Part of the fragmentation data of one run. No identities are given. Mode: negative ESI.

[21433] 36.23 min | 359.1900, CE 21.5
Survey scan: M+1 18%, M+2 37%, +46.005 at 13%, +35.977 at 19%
|| mz || Abundance ||
|| 295.182 || 100 ||
|| 233.166 || 99 ||
|| 112.984 || 79 ||
|| 189.010 || 39 ||
|| 158.974 || 36 ||

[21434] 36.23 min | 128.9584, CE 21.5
|| mz || Abundance ||
|| 85.028 || 100 ||
|| 61.987 || 21 ||
|| 101.023 || 20 ||

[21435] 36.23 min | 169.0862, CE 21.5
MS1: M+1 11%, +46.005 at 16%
|| mz || Abundance ||
|| 125.096 || 100 ||
|| 169.086 || 45 ||
|| 71.049 || 9 ||
|| 125.059 || 9 ||
|| 97.064 || 7 ||
|| 123.080 || 5 ||
|| 126.099 || 4 ||
|| 83.049 || 3 ||
|| 85.909 || 2 ||

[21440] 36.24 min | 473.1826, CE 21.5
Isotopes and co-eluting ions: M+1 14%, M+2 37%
|| mz || Abundance ||
|| 112.984 || 100 ||
|| 68.994 || 12 ||
|| 181.116 || 4 ||
|| 155.835 || 4 ||
|| 251.125 || 4 ||
|| 81.879 || 4 ||

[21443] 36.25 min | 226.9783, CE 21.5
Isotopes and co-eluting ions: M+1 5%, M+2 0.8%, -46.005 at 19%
|| mz || Abundance ||
|| 112.984 || 100 ||
|| 68.994 || 7 ||
|| 69.039 || 6 ||

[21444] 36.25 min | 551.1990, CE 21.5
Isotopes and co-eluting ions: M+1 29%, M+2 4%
|| mz || Abundance ||
|| 112.984 || 100 ||
|| 68.994 || 11 ||

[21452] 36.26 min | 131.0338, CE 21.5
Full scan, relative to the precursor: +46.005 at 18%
|| mz || Abundance ||
|| 87.044 || 100 ||
|| 131.034 || 56 ||
|| 85.064 || 50 ||
|| 113.925 || 23 ||
|| 99.925 || 18 ||
|| 97.003 || 15 ||
|| 88.955 || 15 ||

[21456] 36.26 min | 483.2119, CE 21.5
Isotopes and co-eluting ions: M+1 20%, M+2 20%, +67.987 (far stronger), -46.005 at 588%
|| mz || Abundance ||
|| 158.975 || 100 ||
|| 112.985 || 81 ||
|| 115.919 || 43 ||
|| 376.653 || 17 ||
|| 450.953 || 17 ||
|| 399.459 || 15 ||
|| 269.186 || 15 ||
|| 232.094 || 15 ||
|| 59.044 || 13 ||

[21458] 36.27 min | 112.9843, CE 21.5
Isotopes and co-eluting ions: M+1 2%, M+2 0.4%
|| mz || Abundance ||
|| 68.994 || 100 ||
|| 112.984 || 10 ||
|| 59.049 || 2 ||

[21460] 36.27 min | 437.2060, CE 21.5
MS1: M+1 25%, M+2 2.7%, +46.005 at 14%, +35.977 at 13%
|| mz || Abundance ||
|| 112.984 || 100 ||
|| 68.994 || 9 ||

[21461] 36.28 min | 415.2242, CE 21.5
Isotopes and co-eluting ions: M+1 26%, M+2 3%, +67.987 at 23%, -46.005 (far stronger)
|| mz || Abundance ||
|| 212.910 || 100 ||
|| 112.984 || 63 ||
|| 213.912 || 45 ||
|| 90.896 || 40 ||
|| 186.824 || 35 ||

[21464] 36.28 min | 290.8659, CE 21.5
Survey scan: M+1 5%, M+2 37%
|| mz || Abundance ||
|| 258.876 || 100 ||
|| 164.889 || 11 ||
|| 112.985 || 3 ||
|| 258.904 || 3 ||
|| 290.865 || 2 ||

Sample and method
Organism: Solanum lycopersicum
Instrument: Thermo Q Exactive Plus Orbitrap
Material: roots
Method: C30 reversed phase, negative mode
Treatment: hypoxia (48 h waterlogging)
Strain: Moneymaker
Extract: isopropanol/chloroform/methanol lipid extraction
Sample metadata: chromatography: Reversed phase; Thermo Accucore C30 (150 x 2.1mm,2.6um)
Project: Hypoxia-driven dynamics of tomato root lipidome
